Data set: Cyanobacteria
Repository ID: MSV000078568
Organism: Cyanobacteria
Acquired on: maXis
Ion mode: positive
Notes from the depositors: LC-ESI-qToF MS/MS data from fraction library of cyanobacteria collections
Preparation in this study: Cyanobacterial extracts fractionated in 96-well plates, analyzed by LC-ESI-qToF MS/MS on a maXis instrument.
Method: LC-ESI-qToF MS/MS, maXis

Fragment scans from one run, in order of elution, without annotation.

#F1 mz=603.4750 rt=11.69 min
m/z 111.091; i 30
m/z 131.081; i 29
m/z 175.073; i 30
m/z 233.005; i 29
m/z 257.105; i 29
m/z 291.194; i 93
m/z 292.191; i 61
m/z 302.865; i 30
m/z 313.266; i 59
m/z 314.267; i 28
m/z 326.212; i 28
m/z 353.171; i 31
m/z 367.242; i 31
m/z 421.152; i 38
m/z 520.055; i 39
m/z 560.416; i 33
m/z 601.440; i 100
m/z 601.472; i 74

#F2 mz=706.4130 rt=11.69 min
m/z 459.217; i 5
m/z 473.235; i 4
m/z 559.270; i 68
m/z 560.271; i 28
m/z 561.275; i 10
m/z 587.266; i 17
m/z 588.272; i 8
m/z 619.291; i 100
m/z 620.294; i 42
m/z 621.295; i 8
m/z 634.309; i 4

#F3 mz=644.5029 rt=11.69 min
m/z 136.037; i 11
m/z 151.076; i 4
m/z 207.099; i 5
m/z 223.166; i 7
m/z 263.162; i 100
m/z 264.166; i 19
m/z 319.222; i 9
m/z 321.239; i 11
m/z 346.270; i 16
m/z 347.276; i 5
m/z 372.255; i 6
m/z 390.263; i 39
m/z 391.262; i 12
m/z 503.447; i 6
m/z 601.510; i 4
m/z 630.492; i 4
m/z 641.539; i 6
m/z 642.554; i 5

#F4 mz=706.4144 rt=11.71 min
m/z 459.216; i 4
m/z 473.236; i 5
m/z 559.271; i 92
m/z 560.273; i 39
m/z 561.280; i 10
m/z 587.264; i 22
m/z 588.268; i 10
m/z 619.294; i 100
m/z 620.297; i 51
m/z 621.304; i 15

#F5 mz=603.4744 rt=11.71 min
m/z 110.065; i 16
m/z 166.091; i 16
m/z 174.098; i 16
m/z 177.159; i 17
m/z 245.105; i 16
m/z 273.129; i 16
m/z 291.193; i 100
m/z 313.280; i 32
m/z 325.200; i 17
m/z 347.214; i 22
m/z 373.255; i 16
m/z 421.173; i 34
m/z 421.311; i 17
m/z 467.960; i 19
m/z 538.459; i 16
m/z 600.477; i 21
m/z 601.450; i 56
m/z 601.494; i 38

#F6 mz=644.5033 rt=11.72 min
m/z 136.035; i 6
m/z 222.160; i 6
m/z 263.162; i 100
m/z 264.167; i 12
m/z 290.250; i 8
m/z 319.229; i 13
m/z 320.235; i 7
m/z 321.237; i 13
m/z 331.185; i 8
m/z 332.180; i 6
m/z 346.273; i 10
m/z 347.274; i 6
m/z 390.261; i 37
m/z 391.264; i 6
m/z 519.358; i 6
m/z 641.471; i 10
m/z 642.472; i 6
m/z 642.579; i 8

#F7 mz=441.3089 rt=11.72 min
m/z 125.877; i 61
m/z 172.115; i 57
m/z 180.124; i 57
m/z 189.026; i 73
m/z 217.104; i 65
m/z 242.245; i 58
m/z 273.162; i 51
m/z 279.109; i 58
m/z 357.153; i 63
m/z 364.693; i 54
m/z 371.215; i 63
m/z 383.220; i 51
m/z 438.233; i 51
m/z 438.492; i 100
m/z 438.530; i 65
m/z 439.156; i 78
m/z 439.229; i 86
m/z 439.292; i 77

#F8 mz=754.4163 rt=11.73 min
m/z 559.417; i 38
m/z 560.421; i 15
m/z 561.424; i 5
m/z 587.419; i 8
m/z 633.475; i 100
m/z 634.479; i 35
m/z 635.481; i 10
m/z 709.569; i 9
m/z 710.568; i 8
m/z 711.567; i 11
m/z 712.567; i 7

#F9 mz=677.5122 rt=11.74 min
m/z 179.194; i 15
m/z 181.130; i 16
m/z 195.156; i 30
m/z 201.020; i 14
m/z 251.235; i 27
m/z 300.267; i 19
m/z 363.364; i 16
m/z 374.366; i 16
m/z 377.810; i 20
m/z 449.442; i 100
m/z 450.442; i 28
m/z 483.562; i 18
m/z 560.421; i 16
m/z 641.588; i 16
m/z 643.847; i 14
m/z 674.506; i 23
m/z 674.581; i 14
m/z 675.668; i 31

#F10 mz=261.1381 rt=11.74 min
m/z 136.148; i 74
m/z 190.185; i 63
m/z 213.984; i 78
m/z 215.194; i 60
m/z 220.164; i 94
m/z 259.142; i 63
m/z 259.187; i 66
m/z 259.217; i 100
m/z 259.297; i 58

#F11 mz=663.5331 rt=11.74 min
m/z 91.083; i 9
m/z 132.102; i 8
m/z 195.151; i 35
m/z 213.165; i 13
m/z 237.245; i 13
m/z 311.371; i 12
m/z 313.367; i 14
m/z 351.392; i 11
m/z 354.304; i 9
m/z 363.026; i 11
m/z 368.380; i 16
m/z 449.443; i 100
m/z 450.441; i 26
m/z 451.450; i 12
m/z 525.430; i 11
m/z 661.565; i 12
m/z 661.609; i 11
m/z 661.662; i 23

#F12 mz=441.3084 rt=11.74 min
m/z 130.027; i 56
m/z 200.960; i 56
m/z 216.158; i 47
m/z 234.100; i 55
m/z 261.157; i 49
m/z 266.032; i 56
m/z 305.075; i 59
m/z 315.226; i 55
m/z 315.265; i 53
m/z 337.209; i 67
m/z 341.302; i 49
m/z 353.320; i 51
m/z 357.288; i 46
m/z 370.312; i 49
m/z 371.256; i 58
m/z 377.444; i 49
m/z 399.294; i 64
m/z 439.368; i 100

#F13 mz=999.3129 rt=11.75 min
m/z 207.085; i 27
m/z 221.138; i 34
m/z 223.119; i 48
m/z 267.067; i 35
m/z 281.124; i 49
m/z 285.084; i 38
m/z 299.139; i 27
m/z 341.109; i 27
m/z 355.166; i 94
m/z 356.164; i 25
m/z 371.199; i 100
m/z 372.196; i 37
m/z 430.213; i 39
m/z 445.236; i 37
m/z 446.227; i 25
m/z 447.239; i 24
m/z 448.299; i 22
m/z 457.306; i 32

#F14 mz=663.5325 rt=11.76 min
m/z 126.842; i 20
m/z 177.179; i 23
m/z 189.189; i 25
m/z 195.200; i 100
m/z 213.223; i 42
m/z 229.775; i 20
m/z 251.255; i 21
m/z 253.265; i 23
m/z 279.346; i 25
m/z 293.296; i 24
m/z 377.893; i 21
m/z 408.407; i 21
m/z 510.828; i 20
m/z 525.668; i 23
m/z 541.040; i 24
m/z 661.708; i 31
m/z 661.770; i 29
m/z 661.835; i 81

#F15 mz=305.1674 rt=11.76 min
m/z 92.102; i 28
m/z 205.235; i 39
m/z 206.883; i 49
m/z 219.167; i 27
m/z 246.252; i 34
m/z 280.258; i 31
m/z 303.265; i 30
m/z 303.304; i 100

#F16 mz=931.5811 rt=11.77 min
m/z 278.252; i 20
m/z 457.431; i 65
m/z 458.440; i 17
m/z 495.827; i 18
m/z 517.517; i 22
m/z 549.535; i 22
m/z 550.536; i 31
m/z 561.544; i 30
m/z 563.552; i 20
m/z 616.619; i 22
m/z 622.603; i 39
m/z 623.607; i 100
m/z 624.607; i 43
m/z 625.617; i 17
m/z 636.630; i 18
m/z 673.643; i 23
m/z 787.844; i 18
m/z 899.998; i 26

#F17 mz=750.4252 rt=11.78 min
m/z 559.559; i 40
m/z 560.562; i 13
m/z 587.568; i 11
m/z 633.635; i 69
m/z 634.638; i 17
m/z 693.707; i 10
m/z 709.747; i 100
m/z 710.751; i 54
m/z 711.747; i 63
m/z 712.751; i 20
m/z 713.757; i 4

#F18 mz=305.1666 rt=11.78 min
m/z 151.132; i 40
m/z 172.203; i 38
m/z 235.218; i 44
m/z 261.807; i 48
m/z 269.199; i 38
m/z 303.157; i 54
m/z 303.267; i 100
m/z 303.301; i 58

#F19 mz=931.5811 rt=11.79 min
m/z 227.075; i 15
m/z 407.415; i 24
m/z 457.430; i 18
m/z 459.439; i 14
m/z 503.499; i 16
m/z 560.533; i 15
m/z 561.540; i 17
m/z 563.561; i 16
m/z 590.591; i 15
m/z 622.606; i 18
m/z 623.608; i 100
m/z 624.617; i 55
m/z 625.615; i 15
m/z 860.983; i 20
m/z 900.004; i 24
m/z 901.004; i 17
m/z 929.017; i 14
m/z 930.063; i 16

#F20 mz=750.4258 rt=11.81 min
m/z 559.557; i 8
m/z 633.631; i 10
m/z 693.703; i 6
m/z 694.704; i 5
m/z 709.746; i 100
m/z 710.752; i 43
m/z 711.748; i 59
m/z 712.753; i 24

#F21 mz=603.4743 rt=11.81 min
m/z 266.096; i 64
m/z 291.343; i 65
m/z 292.353; i 40
m/z 336.393; i 56
m/z 347.403; i 47
m/z 371.379; i 39
m/z 379.379; i 40
m/z 397.121; i 40
m/z 486.534; i 42
m/z 600.585; i 66
m/z 600.748; i 53
m/z 600.779; i 97
m/z 601.580; i 60
m/z 601.666; i 50
m/z 601.700; i 51
m/z 601.756; i 45
m/z 601.795; i 100
m/z 601.847; i 54

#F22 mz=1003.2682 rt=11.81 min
m/z 120.030; i 63
m/z 139.185; i 61
m/z 159.048; i 100
m/z 162.128; i 63
m/z 227.063; i 86
m/z 256.161; i 58
m/z 342.179; i 59
m/z 355.257; i 63
m/z 362.216; i 67
m/z 371.290; i 98
m/z 372.299; i 69
m/z 373.289; i 60
m/z 386.423; i 65
m/z 396.098; i 60
m/z 452.447; i 65
m/z 462.673; i 57
m/z 494.824; i 70
m/z 504.382; i 99

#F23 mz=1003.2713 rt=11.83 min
m/z 227.068; i 100
m/z 257.218; i 50
m/z 263.259; i 50
m/z 283.199; i 72
m/z 348.100; i 51
m/z 355.258; i 60
m/z 421.379; i 50
m/z 429.299; i 54
m/z 494.807; i 51
m/z 581.766; i 46
m/z 589.799; i 50
m/z 705.237; i 46
m/z 771.229; i 60
m/z 922.120; i 45
m/z 999.804; i 55
m/z 1000.233; i 53
m/z 1000.788; i 52
m/z 1001.257; i 49

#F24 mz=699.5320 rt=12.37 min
m/z 159.046; i 23
m/z 219.210; i 55
m/z 220.210; i 20
m/z 227.065; i 56
m/z 248.276; i 17
m/z 259.259; i 20
m/z 363.111; i 18
m/z 431.135; i 56
m/z 491.581; i 31
m/z 499.153; i 16
m/z 529.658; i 21
m/z 569.711; i 16
m/z 570.718; i 22
m/z 571.702; i 19
m/z 611.733; i 100
m/z 612.742; i 54
m/z 613.757; i 22
m/z 681.866; i 36

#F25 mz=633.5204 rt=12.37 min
m/z 130.054; i 11
m/z 159.044; i 22
m/z 227.065; i 49
m/z 260.258; i 10
m/z 307.379; i 10
m/z 319.383; i 20
m/z 320.391; i 10
m/z 323.390; i 10
m/z 335.398; i 11
m/z 353.399; i 10
m/z 363.107; i 71
m/z 431.128; i 49
m/z 441.542; i 10
m/z 567.169; i 25
m/z 569.584; i 13
m/z 630.786; i 20
m/z 631.743; i 12
m/z 631.808; i 100

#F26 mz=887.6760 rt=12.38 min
m/z 293.285; i 45
m/z 381.343; i 43
m/z 466.774; i 49
m/z 494.808; i 43
m/z 531.633; i 43
m/z 539.518; i 52
m/z 599.712; i 49
m/z 601.714; i 51
m/z 659.761; i 46
m/z 660.785; i 45
m/z 671.793; i 42
m/z 683.798; i 73
m/z 684.792; i 42
m/z 685.796; i 47
m/z 697.821; i 47
m/z 767.922; i 43
m/z 815.902; i 62
m/z 886.100; i 100

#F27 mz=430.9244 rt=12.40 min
m/z 92.027; i 10
m/z 116.111; i 10
m/z 152.858; i 10
m/z 159.045; i 34
m/z 162.145; i 11
m/z 173.176; i 9
m/z 179.209; i 10
m/z 183.203; i 9
m/z 227.067; i 100
m/z 228.068; i 9
m/z 266.101; i 8
m/z 295.091; i 9
m/z 344.139; i 9
m/z 363.390; i 9
m/z 389.042; i 9
m/z 404.255; i 9
m/z 428.460; i 8
m/z 429.396; i 12

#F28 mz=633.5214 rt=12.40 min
m/z 117.130; i 8
m/z 122.158; i 12
m/z 159.045; i 29
m/z 205.236; i 10
m/z 227.066; i 37
m/z 291.341; i 10
m/z 303.037; i 8
m/z 319.382; i 22
m/z 363.111; i 34
m/z 375.445; i 14
m/z 431.133; i 44
m/z 433.131; i 8
m/z 488.661; i 9
m/z 494.737; i 8
m/z 499.150; i 13
m/z 630.802; i 10
m/z 631.729; i 22
m/z 631.817; i 100

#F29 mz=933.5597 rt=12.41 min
m/z 448.446; i 24
m/z 466.470; i 22
m/z 493.463; i 20
m/z 503.501; i 31
m/z 504.499; i 23
m/z 521.560; i 22
m/z 535.519; i 22
m/z 537.514; i 40
m/z 538.529; i 86
m/z 539.539; i 37
m/z 565.533; i 48
m/z 566.534; i 23
m/z 581.555; i 22
m/z 607.560; i 23
m/z 625.581; i 100
m/z 626.590; i 35
m/z 829.951; i 26
m/z 901.961; i 21

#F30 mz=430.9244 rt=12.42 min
m/z 91.023; i 8
m/z 120.134; i 7
m/z 127.882; i 7
m/z 149.099; i 6
m/z 159.045; i 12
m/z 209.228; i 6
m/z 224.246; i 6
m/z 227.067; i 100
m/z 229.065; i 6
m/z 245.191; i 6
m/z 261.086; i 8
m/z 263.161; i 6
m/z 266.096; i 8
m/z 315.762; i 6
m/z 363.115; i 6
m/z 368.429; i 6
m/z 370.398; i 6
m/z 429.392; i 8

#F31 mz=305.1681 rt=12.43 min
m/z 121.841; i 57
m/z 159.195; i 46
m/z 168.091; i 44
m/z 263.306; i 51
m/z 279.998; i 54
m/z 303.259; i 79
m/z 303.290; i 90
m/z 303.331; i 100
m/z 303.362; i 54

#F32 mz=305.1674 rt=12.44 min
m/z 172.181; i 59
m/z 202.203; i 71
m/z 233.090; i 53
m/z 238.250; i 41
m/z 282.197; i 44
m/z 303.257; i 100

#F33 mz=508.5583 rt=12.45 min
m/z 125.131; i 54
m/z 142.126; i 73
m/z 150.197; i 54
m/z 217.202; i 56
m/z 227.056; i 54
m/z 288.293; i 56
m/z 318.948; i 70
m/z 349.338; i 56
m/z 363.106; i 59
m/z 369.351; i 54
m/z 372.075; i 91
m/z 381.986; i 60
m/z 438.445; i 58
m/z 441.496; i 90
m/z 441.530; i 70
m/z 505.538; i 100
m/z 506.569; i 81
m/z 506.795; i 56

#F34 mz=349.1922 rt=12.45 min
m/z 142.188; i 48
m/z 175.052; i 60
m/z 180.232; i 46
m/z 235.234; i 52
m/z 252.246; i 59
m/z 253.240; i 44
m/z 275.802; i 55
m/z 347.296; i 40
m/z 347.334; i 100
m/z 347.424; i 82

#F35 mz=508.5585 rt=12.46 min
m/z 105.117; i 20
m/z 135.080; i 18
m/z 142.122; i 21
m/z 155.129; i 18
m/z 171.086; i 20
m/z 243.235; i 21
m/z 257.227; i 19
m/z 371.328; i 28
m/z 377.378; i 19
m/z 379.107; i 19
m/z 381.366; i 29
m/z 439.155; i 21
m/z 441.495; i 100
m/z 442.543; i 19
m/z 471.312; i 29
m/z 506.548; i 30
m/z 506.802; i 22
m/z 508.565; i 46

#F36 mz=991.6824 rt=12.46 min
m/z 227.052; i 22
m/z 244.049; i 15
m/z 279.237; i 14
m/z 302.349; i 12
m/z 363.098; i 12
m/z 394.378; i 11
m/z 407.397; i 34
m/z 408.398; i 11
m/z 409.403; i 14
m/z 417.391; i 14
m/z 457.402; i 100
m/z 458.407; i 43
m/z 459.400; i 39
m/z 633.779; i 11
m/z 788.187; i 11
m/z 856.227; i 11
m/z 988.096; i 13
m/z 990.100; i 15

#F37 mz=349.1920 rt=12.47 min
m/z 128.170; i 50
m/z 130.042; i 39
m/z 130.061; i 49
m/z 160.211; i 51
m/z 181.165; i 42
m/z 198.059; i 36
m/z 203.237; i 36
m/z 213.220; i 38
m/z 217.125; i 57
m/z 251.207; i 34
m/z 252.742; i 40
m/z 272.749; i 53
m/z 312.294; i 45
m/z 331.412; i 41
m/z 347.198; i 44
m/z 347.292; i 66
m/z 347.340; i 50
m/z 347.414; i 100

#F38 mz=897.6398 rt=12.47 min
m/z 227.055; i 17
m/z 242.274; i 16
m/z 244.228; i 17
m/z 264.262; i 18
m/z 278.232; i 100
m/z 279.234; i 26
m/z 295.258; i 24
m/z 385.405; i 41
m/z 386.410; i 21
m/z 387.399; i 21
m/z 417.395; i 64
m/z 418.407; i 27
m/z 466.747; i 33
m/z 467.740; i 16
m/z 643.693; i 21
m/z 666.691; i 19
m/z 671.726; i 22
m/z 693.147; i 20

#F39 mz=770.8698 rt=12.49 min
m/z 138.108; i 15
m/z 153.128; i 11
m/z 159.042; i 32
m/z 227.062; i 100
m/z 346.382; i 11
m/z 363.101; i 12
m/z 431.125; i 39
m/z 499.147; i 43
m/z 567.156; i 22
m/z 568.166; i 12
m/z 635.186; i 21
m/z 635.195; i 13
m/z 696.689; i 23
m/z 696.740; i 16
m/z 697.700; i 20
m/z 703.215; i 25
m/z 767.895; i 11
m/z 768.937; i 14

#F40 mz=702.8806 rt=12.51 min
m/z 159.041; i 33
m/z 227.062; i 56
m/z 295.081; i 11
m/z 363.098; i 22
m/z 431.123; i 100
m/z 499.143; i 43
m/z 529.638; i 11
m/z 531.667; i 9
m/z 567.160; i 29
m/z 571.688; i 10
m/z 612.732; i 14
m/z 632.795; i 13
m/z 633.811; i 10
m/z 635.789; i 19
m/z 636.777; i 11
m/z 669.798; i 11
m/z 699.865; i 12
m/z 700.861; i 31

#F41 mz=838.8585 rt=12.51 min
m/z 159.037; i 7
m/z 227.061; i 100
m/z 263.281; i 8
m/z 266.092; i 8
m/z 331.316; i 7
m/z 363.101; i 22
m/z 431.125; i 34
m/z 451.492; i 7
m/z 499.147; i 13
m/z 529.255; i 8
m/z 567.154; i 26
m/z 568.172; i 10
m/z 635.182; i 10
m/z 699.527; i 8
m/z 703.199; i 38
m/z 704.195; i 10
m/z 705.214; i 13
m/z 836.202; i 7
